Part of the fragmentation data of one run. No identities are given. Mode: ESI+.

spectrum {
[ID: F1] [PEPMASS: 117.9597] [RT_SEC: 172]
58.065:10000
59.073:6489
59.930:261
76.933:432
94.943:218
}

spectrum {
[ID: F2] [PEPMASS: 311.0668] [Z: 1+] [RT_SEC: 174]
96.045:4785
122.024:1624
132.046:617
148.040:10000
149.047:704
182.061:680
185.072:838
199.088:2964
200.072:787
209.073:4426
210.057:5376
211.087:1205
212.072:778
213.067:1530
221.072:1115
227.083:5181
237.068:4424
238.052:7271
238.075:945
239.084:909
241.063:2012
255.078:3667
265.063:2456
266.046:1716
269.058:2527
283.074:3369
293.057:881
311.069:1224
}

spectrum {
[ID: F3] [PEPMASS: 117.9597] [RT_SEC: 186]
58.065:10000
59.073:6543
59.930:117
76.933:230
94.943:107
}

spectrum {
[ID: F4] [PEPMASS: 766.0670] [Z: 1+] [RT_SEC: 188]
119.049:203
122.102:141
131.951:236
144.958:345
147.044:10000
157.967:298
173.961:238
191.987:340
197.961:269
218.975:397
219.982:415
245.999:349
259.977:1625
260.985:415
272.985:1124
275.972:1026
277.988:542
278.997:226
285.994:1487
406.691:198
530.837:240
730.930:230
}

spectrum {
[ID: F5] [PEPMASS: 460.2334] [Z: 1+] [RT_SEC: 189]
107.050:784
114.950:363
147.045:1290
240.063:436
253.188:381
269.120:2573
271.135:834
314.178:10000
460.237:748
}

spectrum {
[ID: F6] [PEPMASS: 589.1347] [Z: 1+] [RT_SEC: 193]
89.917:437
391.098:421
436.094:462
440.091:3098
441.094:447
464.092:10000
464.154:634
526.104:775
543.133:3091
544.120:552
554.103:651
561.138:436
571.129:3455
572.124:1238
573.123:1462
589.140:4885
}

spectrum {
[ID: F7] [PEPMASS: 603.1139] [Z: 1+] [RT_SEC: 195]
110.944:377
111.935:345
176.035:439
392.728:350
426.074:2529
428.085:563
454.066:1239
529.112:826
557.110:1702
575.120:1072
585.106:10000
595.248:428
603.117:2766
}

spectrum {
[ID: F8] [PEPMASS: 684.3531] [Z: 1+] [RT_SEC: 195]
85.028:498
98.060:1255
130.123:405
148.134:1918
199.109:380
231.171:865
338.210:10000
338.249:668
356.220:1707
374.231:984
}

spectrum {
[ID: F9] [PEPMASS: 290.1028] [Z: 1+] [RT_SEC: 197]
91.055:919
98.976:342
119.049:626
137.024:10000
137.061:9785
154.087:311
190.027:446
205.051:1198
}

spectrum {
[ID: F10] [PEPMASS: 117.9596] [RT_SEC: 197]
58.065:10000
59.073:6216
59.930:164
76.933:392
94.943:161
}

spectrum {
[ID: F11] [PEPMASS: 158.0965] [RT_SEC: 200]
53.939:619
60.986:943
67.054:494
70.065:493
70.941:919
72.081:415
73.028:401
74.937:1375
75.935:1400
78.997:10000
88.952:502
92.948:998
93.946:1105
95.085:347
97.007:6396
98.096:403
102.091:365
106.992:2252
115.053:391
125.003:488
132.943:355
158.096:3894
}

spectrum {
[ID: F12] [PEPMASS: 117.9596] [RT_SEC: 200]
58.065:10000
59.073:6240
59.930:143
76.933:284
94.943:150
}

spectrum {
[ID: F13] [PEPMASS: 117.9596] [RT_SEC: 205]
58.065:10000
59.073:6050
59.930:188
76.933:524
94.943:221
}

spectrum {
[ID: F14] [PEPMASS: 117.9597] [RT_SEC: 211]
58.065:10000
59.073:6230
59.930:108
76.933:280
94.943:107
}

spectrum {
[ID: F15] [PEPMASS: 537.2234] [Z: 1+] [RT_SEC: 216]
138.061:476
139.076:914
167.108:1721
175.163:522
177.092:944
179.108:3408
191.108:7075
195.103:2222
266.047:1526
284.058:10000
286.075:775
296.058:1429
450.161:660
515.525:576
}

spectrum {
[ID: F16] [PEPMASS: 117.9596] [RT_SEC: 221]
58.065:10000
59.073:6421
59.930:117
76.933:310
94.943:101
}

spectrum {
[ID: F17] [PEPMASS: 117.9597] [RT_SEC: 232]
58.065:10000
59.073:6196
59.930:153
76.933:275
94.943:128
}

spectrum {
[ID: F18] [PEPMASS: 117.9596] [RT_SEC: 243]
58.065:10000
59.073:6338
59.930:133
76.933:289
94.943:127
}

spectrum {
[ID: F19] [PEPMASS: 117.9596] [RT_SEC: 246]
58.065:10000
59.073:6221
59.930:131
76.933:287
94.943:103
}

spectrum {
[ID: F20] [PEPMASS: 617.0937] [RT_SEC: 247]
85.039:262
95.127:286
97.082:271
176.034:10000
351.710:288
368.067:975
378.055:296
393.883:294
396.063:1262
397.066:298
414.072:676
424.056:1086
425.063:367
426.073:1654
442.066:350
454.071:963
543.092:529
556.177:316
589.104:416
}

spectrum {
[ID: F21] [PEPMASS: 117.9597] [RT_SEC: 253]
58.065:10000
59.073:6045
59.930:138
76.933:262
94.943:119
}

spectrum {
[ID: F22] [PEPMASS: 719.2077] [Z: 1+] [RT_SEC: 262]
114.050:413
145.030:779
167.037:4104
177.058:10000
194.084:3831
210.042:407
392.214:373
}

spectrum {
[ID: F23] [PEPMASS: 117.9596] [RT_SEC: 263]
58.065:10000
59.073:6460
59.930:116
76.933:263
94.943:131
}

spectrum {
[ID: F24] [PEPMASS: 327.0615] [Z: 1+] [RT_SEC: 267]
89.059:367
164.036:10000
224.180:403
225.066:587
235.052:727
243.079:659
253.062:1824
263.048:643
271.071:519
281.058:3274
282.040:455
294.773:354
309.052:894
}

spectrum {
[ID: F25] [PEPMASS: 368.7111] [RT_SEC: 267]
70.065:461
171.849:440
185.042:4170
189.089:825
207.065:3308
207.099:10000
}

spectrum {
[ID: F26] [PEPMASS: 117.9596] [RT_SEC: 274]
58.065:10000
59.073:6284
59.930:102
76.933:204
94.943:128
}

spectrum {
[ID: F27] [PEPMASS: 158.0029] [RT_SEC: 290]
53.939:495
57.070:425
58.065:537
60.986:1229
61.003:275
67.054:326
69.070:296
74.937:2505
75.935:1864
78.997:10000
92.948:1348
93.946:971
97.007:6641
106.992:2126
125.002:523
143.073:445
}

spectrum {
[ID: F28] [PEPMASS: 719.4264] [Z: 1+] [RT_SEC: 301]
137.063:1644
163.078:898
165.094:1063
301.151:10000
302.154:7310
360.225:4746
361.228:4639
513.307:565
}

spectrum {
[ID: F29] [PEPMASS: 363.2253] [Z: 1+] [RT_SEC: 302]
123.045:1649
124.048:1128
125.049:1031
137.049:1116
137.061:8901
138.064:10000
139.066:7446
140.069:2695
146.069:1818
151.076:2993
152.080:3376
153.082:3352
154.085:1565
163.076:6489
164.080:9775
165.082:6108
165.094:2472
166.083:1931
166.096:7041
167.098:5996
168.101:3328
192.111:1554
193.114:1315
194.116:1237
272.130:1042
275.116:1317
303.153:1487
304.156:3245
}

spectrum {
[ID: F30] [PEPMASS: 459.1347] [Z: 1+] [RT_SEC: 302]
140.891:720
163.075:2168
164.083:3257
165.091:1039
177.091:1421
178.099:10000
194.974:504
212.984:880
222.149:8174
237.173:1129
240.981:623
314.942:512
325.018:659
326.059:1776
339.033:3745
340.041:1497
341.048:1571
}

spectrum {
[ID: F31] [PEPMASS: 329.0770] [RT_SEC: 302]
138.056:6455
164.035:2458
174.039:332
208.883:416
209.073:633
228.067:339
237.068:8120
237.092:462
255.079:3672
256.063:1046
265.064:1486
283.074:10000
287.789:349
301.084:2698
311.068:527
}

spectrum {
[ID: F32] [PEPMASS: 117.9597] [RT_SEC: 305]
58.065:10000
59.073:6289
59.930:117
76.933:290
94.943:111
}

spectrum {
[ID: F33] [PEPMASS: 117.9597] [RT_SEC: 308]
58.065:10000
59.073:6348
59.930:119
76.933:253
94.944:102
}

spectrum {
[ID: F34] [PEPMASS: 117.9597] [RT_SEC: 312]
58.065:10000
59.073:6216
59.930:126
76.933:271
94.943:103
}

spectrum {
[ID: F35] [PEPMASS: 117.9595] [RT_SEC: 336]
58.065:10000
59.073:6265
59.930:143
76.933:284
94.943:108
}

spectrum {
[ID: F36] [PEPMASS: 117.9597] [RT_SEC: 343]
58.065:10000
59.073:6431
59.930:105
76.933:266
94.943:115
}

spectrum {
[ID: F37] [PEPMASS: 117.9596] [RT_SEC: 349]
58.065:10000
59.073:6367
59.930:112
76.933:263
94.943:122
}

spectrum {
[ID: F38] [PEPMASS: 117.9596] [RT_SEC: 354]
58.065:10000
59.073:6357
59.930:114
76.933:260
94.944:101
}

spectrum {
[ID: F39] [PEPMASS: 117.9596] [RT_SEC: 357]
58.065:10000
59.073:6221
59.930:124
76.933:313
94.944:109
}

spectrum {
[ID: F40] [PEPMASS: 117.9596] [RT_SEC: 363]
58.065:10000
59.073:6313
59.930:116
76.933:222
94.944:106
}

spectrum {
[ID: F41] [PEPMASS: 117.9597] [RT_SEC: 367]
58.065:10000
59.073:6406
59.931:119
76.933:199
94.944:127
}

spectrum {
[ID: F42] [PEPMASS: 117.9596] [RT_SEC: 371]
58.065:10000
59.073:6426
59.930:118
76.933:254
94.943:107
}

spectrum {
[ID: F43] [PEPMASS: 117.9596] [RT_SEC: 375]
58.065:10000
59.073:6343
59.930:110
76.933:259
94.943:109
}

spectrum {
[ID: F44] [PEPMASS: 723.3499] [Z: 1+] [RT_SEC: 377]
86.098:2054
120.082:723
125.073:1823
130.067:2152
132.083:1008
136.078:1473
141.104:1809
144.082:732
146.062:4236
159.094:10000
165.057:997
170.062:602
172.114:1116
182.084:1210
187.089:917
215.123:598
216.128:905
217.137:1350
231.152:933
243.117:6470
247.126:1024
259.149:2197
272.180:1388
298.160:4561
300.175:564
326.156:865
351.139:4138
356.203:588
}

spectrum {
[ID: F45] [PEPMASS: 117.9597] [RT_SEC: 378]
58.065:10000
59.073:6279
59.930:127
76.933:197
}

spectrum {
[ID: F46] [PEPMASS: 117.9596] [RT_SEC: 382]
58.065:10000
59.073:6401
59.930:107
76.933:261
}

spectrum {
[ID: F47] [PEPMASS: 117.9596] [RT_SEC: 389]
58.065:10000
59.073:6162
76.933:224
}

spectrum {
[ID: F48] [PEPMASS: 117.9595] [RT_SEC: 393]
58.065:10000
59.073:6499
59.930:125
76.933:203
94.943:103
}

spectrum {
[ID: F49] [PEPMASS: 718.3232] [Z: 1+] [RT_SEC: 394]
115.088:714
118.066:479
120.082:10000
125.073:792
137.073:1166
146.062:6621
152.084:1074
172.114:984
182.083:509
199.125:527
215.121:499
216.129:1050
217.137:3696
227.122:676
243.116:917
265.138:617
282.118:920
293.133:658
309.129:1274
329.155:648
344.181:533
346.197:2976
355.135:507
372.177:948
390.188:6870
417.190:829
458.214:452
502.206:1862
}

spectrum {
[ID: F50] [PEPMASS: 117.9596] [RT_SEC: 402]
58.065:10000
59.073:6538
59.930:127
76.933:218
94.943:116
}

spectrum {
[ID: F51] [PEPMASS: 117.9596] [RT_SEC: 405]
58.065:10000
59.073:6387
59.930:111
76.933:243
94.943:117
}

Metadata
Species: Piper
Instrument: Orbitrap ID-X
Preparation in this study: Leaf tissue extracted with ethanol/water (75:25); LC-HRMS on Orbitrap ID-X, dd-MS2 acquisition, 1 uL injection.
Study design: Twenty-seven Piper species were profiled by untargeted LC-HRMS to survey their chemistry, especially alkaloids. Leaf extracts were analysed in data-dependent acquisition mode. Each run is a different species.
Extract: ethanol/water 75:25
Method: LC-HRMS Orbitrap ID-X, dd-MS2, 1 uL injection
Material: leaf
Data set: Piper Plants LC-HRMS Screening
Accession: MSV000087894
